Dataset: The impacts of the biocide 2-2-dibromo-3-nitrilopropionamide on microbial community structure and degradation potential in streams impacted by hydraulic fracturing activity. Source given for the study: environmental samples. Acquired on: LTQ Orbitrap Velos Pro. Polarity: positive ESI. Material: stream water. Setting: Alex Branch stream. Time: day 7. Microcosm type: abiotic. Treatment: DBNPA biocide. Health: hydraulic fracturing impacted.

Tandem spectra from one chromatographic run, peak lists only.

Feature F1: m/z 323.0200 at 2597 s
323.019 999
305.222 341
305.028 87
304.024 420
295.024 167
251.034 124
223.039 12
196.133 19
175.002 10

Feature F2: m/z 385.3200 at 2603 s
376.271 109
375.760 51
368.253 42
368.077 257
367.223 455
367.093 100
353.207 565
335.731 45
335.229 407
335.196 115
334.728 999
315.213 46
314.712 102
302.196 59
257.185 41
240.159 192
234.178 313
226.144 132
210.149 45
208.133 45
193.139 57
120.024 93

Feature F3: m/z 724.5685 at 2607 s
708.458 119
707.523 116
707.469 999
689.457 159
680.456 68
679.504 73
640.360 60
636.981 53
608.402 129
598.417 77
593.320 59
580.409 174
498.367 118
496.439 51
416.180 61
392.905 48
337.213 162
317.010 45
244.234 53

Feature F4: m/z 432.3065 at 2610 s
424.234 162
419.206 35
415.079 58
415.063 65
390.482 45
386.117 33
384.736 47
322.916 723
320.919 999
318.922 65
308.036 39
299.896 45
296.801 34
255.168 42
246.251 35
237.159 41
210.950 119
209.165 127
208.953 144
190.230 34
159.987 38
120.024 99

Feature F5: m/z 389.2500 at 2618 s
380.272 28
371.244 999
370.242 86
369.238 70
357.229 248
356.226 41
339.218 159
338.216 30
337.212 25

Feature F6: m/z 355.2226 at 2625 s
347.741 205
347.249 291
338.216 999
333.744 80
290.707 49
282.194 46
120.024 22

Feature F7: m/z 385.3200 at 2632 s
376.772 58
376.271 104
368.255 47
368.076 404
367.223 641
367.092 124
357.058 49
353.207 999
335.731 81
335.229 401
335.197 145
334.728 958
315.214 61
314.711 139
302.195 62
240.159 188
234.178 327
226.144 188
208.134 61
193.138 58
175.003 41
120.023 54

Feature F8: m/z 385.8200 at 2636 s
376.774 21
369.238 26
368.253 26
368.077 999
367.223 61
357.060 23
354.212 21
353.207 119
350.066 111
335.730 22
335.230 100
255.170 33
240.160 21

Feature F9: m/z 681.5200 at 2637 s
681.519 999
663.510 109
662.506 259
644.496 34
563.401 30
553.452 22
472.359 25
454.348 42
453.365 48
452.361 27
437.341 51
436.337 302
435.334 167
418.327 20
337.232 58
336.229 66
327.285 28
326.281 32
226.192 26
210.169 26
210.149 20
209.165 51

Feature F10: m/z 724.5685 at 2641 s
707.472 999
705.478 65
697.493 41
689.459 179
682.362 34
681.495 180
680.461 140
655.505 36
608.405 388
581.393 58
580.407 92
563.384 54
536.504 36
498.368 126
496.292 35
454.491 40
382.231 34
363.656 38
354.239 45
344.257 47
337.214 64
330.284 39

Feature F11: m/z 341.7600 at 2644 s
332.759 86
332.257 636
331.756 202
278.232 114
277.731 999
277.230 789
276.728 158
268.727 26
268.224 32
229.163 29
228.179 131
228.159 49
227.176 155
212.155 47
211.152 201
210.149 295
209.165 33

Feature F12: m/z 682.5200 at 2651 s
682.520 999
664.511 28
663.508 146
645.498 21
564.403 16
554.454 18
455.350 17
454.368 21
454.347 12
453.364 18
437.340 100
436.337 94
435.333 37
338.234 21
337.232 35
336.228 22
327.284 19
326.281 13
227.195 10
226.192 12
210.168 16
209.165 23

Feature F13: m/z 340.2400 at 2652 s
331.755 69
331.254 657
277.229 95
276.728 999
267.722 35
228.159 51
227.175 193
210.149 275

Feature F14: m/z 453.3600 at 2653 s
435.335 999
434.351 127
417.325 32
343.309 53
336.230 279
228.161 27
227.177 42
226.193 149
210.150 54
209.166 290

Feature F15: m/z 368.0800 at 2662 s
359.215 220
358.715 406
358.214 999
350.066 559
349.710 52
349.209 102
245.130 110
236.124 41
209.165 84

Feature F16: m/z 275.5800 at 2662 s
267.081 64
253.064 33
244.050 39
204.044 25
202.106 61
201.102 999
200.095 163
199.087 23
120.024 20
108.044 122

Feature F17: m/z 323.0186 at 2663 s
323.019 999
305.223 11
305.028 71
304.024 403
295.024 158
272.697 14
268.716 9
268.215 35
251.034 115
223.039 10
210.149 10
209.165 20

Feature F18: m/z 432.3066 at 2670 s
423.191 32
415.248 36
415.073 42
414.080 999
409.716 129
398.692 31
396.052 50
387.164 53
387.091 266
369.239 32
352.738 37
352.238 93
326.093 28
322.916 640
321.923 136
320.919 925
319.926 59
318.921 99
280.714 33
210.950 166
208.953 153
120.024 160

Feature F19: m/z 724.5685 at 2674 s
710.677 36
707.469 999
689.461 152
681.491 187
680.456 80
663.475 45
640.364 38
608.401 150
566.915 32
563.378 45
515.246 32
502.821 42
478.498 31
457.419 31
456.543 36
378.988 32
378.221 34
336.218 41
243.935 38
216.869 31

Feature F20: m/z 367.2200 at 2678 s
358.715 399
358.214 999
357.709 102
357.218 53
349.710 47
349.209 112
349.082 25
254.135 25
245.130 88
236.124 37
209.165 84

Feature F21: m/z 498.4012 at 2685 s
481.339 249
481.169 52
480.358 113
480.072 148
467.781 51
466.293 104
453.345 999
427.509 55
411.171 61
395.840 42
391.745 245
367.232 51
354.239 76
337.213 53
325.053 45
287.980 66
182.067 47

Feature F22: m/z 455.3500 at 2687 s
455.350 423
437.339 609
436.336 999
435.332 27
418.326 58
338.234 51
337.232 205
336.228 70
327.284 24
227.195 70
226.191 65
211.172 20
211.152 41
210.168 233
210.149 47
209.165 236

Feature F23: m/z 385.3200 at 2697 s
375.759 74
368.255 42
368.077 300
367.221 89
367.093 128
353.207 267
350.065 33
335.730 93
335.229 432
334.728 999
315.214 50
314.712 166
302.196 52
298.176 38
240.160 42
234.178 265
202.108 45
193.138 52
184.169 42
175.003 64
123.117 34
120.023 54

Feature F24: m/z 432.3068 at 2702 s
422.794 35
415.066 62
414.080 999
397.052 83
396.050 325
391.728 35
388.081 88
387.134 244
387.090 440
386.087 43
380.781 38
380.274 49
373.265 69
341.312 34
322.916 446
321.922 96
320.919 604
319.926 43
318.923 52
210.950 129
208.953 85
120.023 81

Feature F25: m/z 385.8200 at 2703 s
369.237 43
368.255 50
368.217 45
368.077 999
367.223 50
367.094 22
353.207 114
350.066 119
335.730 49
335.229 182
334.728 221
315.213 22
314.712 26
255.171 34
234.178 114
193.139 20
175.003 20

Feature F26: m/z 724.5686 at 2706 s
707.508 999
697.523 127
689.498 40
679.510 22
597.470 22
581.392 110
580.439 31
563.381 64
481.339 162
471.354 147
454.328 30
453.344 68
371.302 109
354.275 21
337.212 48

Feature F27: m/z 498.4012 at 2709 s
490.329 288
489.836 258
482.346 126
482.320 294
482.287 115
482.061 110
481.339 999
481.302 469
481.106 86
463.296 85
454.346 100
454.291 76
453.340 105
392.245 260
391.743 496
382.233 237
369.210 74
355.236 239
354.240 234
337.212 403
255.170 86
216.123 119

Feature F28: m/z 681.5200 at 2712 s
681.519 999
663.509 320
662.506 690
644.496 49
570.480 27
563.401 46
553.452 26
472.359 23
454.348 48
453.365 60
452.361 31
437.341 32
437.321 28
436.338 272
435.334 148
337.232 54
336.229 60
327.285 27
326.281 31
226.192 23
210.169 25
209.165 49

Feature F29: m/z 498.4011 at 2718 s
489.337 186
481.341 482
480.359 73
470.374 121
470.041 91
453.346 999
393.165 54
391.746 315
391.398 61
371.952 55
371.304 80
357.784 57
354.238 88
337.214 79
334.245 57
301.219 52
239.907 59
234.904 62
216.240 71
167.005 52

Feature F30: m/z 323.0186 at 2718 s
323.019 999
305.222 30
305.028 116
304.024 528
295.024 182
251.034 126
223.039 13
196.133 11

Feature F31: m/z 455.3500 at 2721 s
455.350 647
437.339 153
436.336 999
418.326 57
337.232 161
336.228 55
327.284 21
227.195 50
226.191 53
211.152 36
210.168 168
210.149 36
209.165 178

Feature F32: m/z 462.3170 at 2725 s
454.321 35
453.816 226
453.347 219
453.306 100
452.810 200
445.068 83
444.083 69
444.035 27
418.718 28
417.191 45
404.785 542
404.283 999
403.791 64
397.778 86
397.275 246
395.779 66
395.278 118
390.283 64
389.812 36
354.915 40
212.143 27
120.024 67

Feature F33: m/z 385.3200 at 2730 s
376.762 56
376.261 356
375.760 999
368.254 41
368.077 230
367.221 48
367.092 91
362.771 25
357.060 24
353.207 148
335.730 24
335.229 212
334.728 509
314.712 59
312.730 27
312.228 114
298.176 78
284.185 25
234.178 158
193.139 37
175.003 43
120.024 40

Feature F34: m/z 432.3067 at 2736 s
423.730 22
415.064 28
414.149 22
414.080 999
397.054 24
396.050 145
387.090 100
322.916 220
321.923 56
320.919 333
318.922 43
210.950 63
208.953 69
120.024 36

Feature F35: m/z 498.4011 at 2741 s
482.347 108
482.323 386
482.288 63
482.066 86
481.340 999
481.304 341
481.106 98
454.348 187
432.783 67
412.239 69
392.247 232
391.745 739
382.237 136
355.258 62
355.224 147
354.240 174
337.213 235
291.194 78
255.169 60
250.849 56
247.862 56
216.124 93

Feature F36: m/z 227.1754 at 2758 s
210.168 999
164.146 58
120.024 57
101.115 40
100.112 50

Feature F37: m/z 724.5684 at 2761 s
707.269 122
706.460 65
706.191 71
702.742 61
701.937 83
686.192 55
679.412 163
631.156 87
611.255 55
609.084 53
607.103 56
553.453 62
524.117 999
523.113 488
506.107 208
505.100 117
474.943 74
413.674 72
398.382 54
341.242 69
339.974 53
218.960 57

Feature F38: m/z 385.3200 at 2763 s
376.259 82
375.760 230
368.254 78
368.076 322
367.221 54
367.092 140
362.770 107
354.245 52
353.207 248
335.731 87
335.229 430
334.728 999
316.286 51
315.213 43
314.712 139
302.195 62
298.176 68
284.185 61
234.178 348
202.107 37
193.139 74
120.024 48

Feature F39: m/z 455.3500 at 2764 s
455.350 568
437.339 488
436.336 999
435.332 22
418.326 57
338.234 34
337.232 189
336.228 67
327.280 34
227.195 60
226.191 63
211.172 20
211.152 45
210.168 200
210.149 44
209.165 219

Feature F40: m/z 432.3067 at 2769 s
415.074 53
414.080 999
397.054 40
396.050 170
388.082 45
387.090 241
386.086 21
332.197 20
322.916 480
321.922 58
320.919 674
319.925 40
318.923 83
306.158 21
210.950 133
208.953 92
120.024 24

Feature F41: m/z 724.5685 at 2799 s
706.496 81
706.455 71
706.202 72
701.439 35
678.499 44
631.155 97
524.120 999
523.116 404
509.208 41
506.109 213
505.107 119
456.116 43
427.099 37
418.193 35
414.916 37
406.682 47
389.422 38
385.271 55
329.399 36
314.178 39
284.940 42
247.842 39

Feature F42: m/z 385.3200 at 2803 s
375.760 236
368.254 76
368.077 811
367.220 140
367.092 201
363.272 151
362.770 409
357.087 114
357.059 98
354.257 97
353.207 631
350.067 61
335.229 367
334.728 999
314.712 122
302.196 67
298.176 208
234.178 342
198.149 93
193.139 107
175.002 73
120.024 119

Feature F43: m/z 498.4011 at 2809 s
482.347 225
482.284 121
482.066 196
481.340 999
481.304 582
481.100 160
463.331 77
454.349 252
453.338 115
452.992 80
432.782 90
392.246 230
391.745 630
382.237 173
372.249 77
369.219 479
355.225 219
354.240 210
337.213 432
255.172 105
242.155 122
216.124 140

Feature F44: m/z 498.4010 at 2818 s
481.340 499
480.357 165
475.854 63
470.372 63
454.342 77
454.314 84
453.346 999
453.168 84
428.462 58
411.412 58
399.821 55
391.745 480
369.250 58
354.239 90
337.212 87
298.201 70
239.220 62
236.879 55
236.125 58
216.124 155
181.999 54
172.025 59

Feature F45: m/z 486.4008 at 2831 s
469.310 477
468.325 604
468.305 999
468.070 280
454.327 201
454.291 280
450.315 255
442.102 67
441.305 122
441.110 85
386.198 74
371.243 71
369.238 341
359.275 80
356.226 135
355.223 581
354.239 97
338.216 223
337.212 540
303.200 88
259.202 204
210.149 88

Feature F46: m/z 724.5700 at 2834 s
710.734 65
707.508 64
706.206 91
682.507 56
679.409 129
679.139 54
678.503 89
678.242 65
631.154 67
592.273 49
590.274 80
563.636 60
524.118 999
523.115 534
506.107 198
505.101 102
418.876 43
411.437 54
351.257 66
218.104 52
212.081 47
206.947 49

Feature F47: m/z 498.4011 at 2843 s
490.331 83
483.047 127
482.344 102
482.283 77
482.063 330
481.377 216
481.339 580
481.303 999
480.904 247
465.033 101
463.292 151
455.324 87
424.317 66
392.246 173
391.744 535
382.234 207
369.219 118
355.224 246
354.239 174
337.213 278
272.197 97
241.156 70

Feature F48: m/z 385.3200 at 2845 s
375.761 57
368.253 55
368.217 56
368.076 447
367.270 60
367.220 86
367.093 154
363.272 139
362.770 323
357.059 68
353.207 192
335.731 121
335.229 399
334.728 999
314.712 140
302.196 76
298.176 284
284.185 52
234.178 282
198.149 123
193.139 99
175.002 49

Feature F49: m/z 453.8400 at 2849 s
453.845 71
444.840 35
444.339 70
436.337 21
435.333 999
417.323 32
389.812 26
336.228 135
226.192 62
210.149 42
209.165 124

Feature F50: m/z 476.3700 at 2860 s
467.810 28
467.321 87
459.101 54
458.134 86
458.087 50
450.061 60
431.088 104
418.292 22
413.076 29
397.990 65
384.050 999
376.401 22
368.076 87
351.232 23
350.066 30

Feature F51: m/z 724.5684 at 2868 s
706.205 69
677.497 117
676.498 67
663.795 49
661.915 63
524.117 999
523.114 427
506.106 137
505.107 51
488.524 48
453.281 56
444.997 61
444.388 50
404.811 51
338.879 47
337.944 52
304.787 44
276.832 51
233.973 57

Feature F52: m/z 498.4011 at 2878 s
483.046 234
482.344 112
482.308 76
482.062 999
481.339 647
481.302 341
481.082 157
480.905 79
471.381 45
471.347 43
465.037 243
454.349 102
392.748 52
392.246 194
391.744 559
382.234 113
369.218 532
355.223 131
354.239 122
337.212 214
255.171 63
216.123 124

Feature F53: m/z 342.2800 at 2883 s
342.275 36
332.257 57
324.265 310
314.280 286
277.731 75
277.229 33
255.170 999
254.186 21
227.175 33
210.149 22
198.149 455
170.154 44
145.134 43
128.107 37

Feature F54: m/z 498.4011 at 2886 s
481.341 466
481.078 150
480.358 97
480.129 105
473.579 61
470.041 94
454.312 185
453.345 999
453.168 134
437.239 53
391.745 448
355.273 51
354.239 101
337.213 109
291.193 57
274.308 51
261.823 44
248.226 48
242.103 49
214.877 75
211.876 52

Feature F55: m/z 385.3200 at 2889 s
376.251 95
375.759 70
368.254 102
368.076 638
367.271 154
367.092 202
363.273 143
362.770 415
357.060 80
354.257 156
353.208 216
340.761 65
335.229 429
334.728 999
314.712 151
302.196 74
298.176 882
284.186 79
234.178 366
198.149 450
193.138 122
175.002 149

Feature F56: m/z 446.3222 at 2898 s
437.823 567
436.338 97
435.475 62
430.089 118
429.071 500
429.003 92
428.106 85
428.059 153
428.041 165
418.986 61
414.064 98
401.175 999
400.966 61
383.206 86
347.849 345
337.215 59
327.138 106
309.128 86
284.711 62
258.319 77
158.801 65
120.023 120

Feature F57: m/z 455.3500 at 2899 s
455.350 558
437.339 363
436.336 999
418.326 63
338.234 32
337.232 196
336.228 71
227.195 63
226.191 61
211.152 41
210.168 199
210.149 47
209.165 209

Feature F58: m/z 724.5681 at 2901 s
706.205 52
631.155 30
524.119 999
523.116 408
506.109 449
505.105 158

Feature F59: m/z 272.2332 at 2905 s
255.170 999
254.174 26
244.202 23
209.164 22
199.217 54
192.992 38
190.994 44
128.143 141
126.128 35
120.024 46
100.112 27

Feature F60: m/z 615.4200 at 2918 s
615.423 504
597.413 349
596.410 999
583.398 70
582.395 216
578.400 51
565.387 45
564.384 153
469.346 45
455.330 49
454.348 70
437.320 27
436.337 35
371.245 23
370.242 130
369.239 85
356.226 63
355.223 40
338.216 135
337.212 104
211.152 26
210.149 38

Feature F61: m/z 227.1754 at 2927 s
210.168 999
164.146 70
129.091 38
120.024 80
114.091 36
101.116 26
100.112 43

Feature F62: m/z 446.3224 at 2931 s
437.823 262
429.271 27
429.071 126
428.042 81
401.175 999
383.206 36
374.291 56
366.203 61
347.849 45
345.148 161
327.138 131
309.128 30
271.112 77
243.081 48
235.091 33
233.138 190
225.070 29
215.128 87
179.065 77
159.102 100
151.033 30
120.024 46

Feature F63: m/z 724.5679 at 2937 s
706.201 54
616.171 37
524.117 999
523.114 390
506.107 259
505.103 112
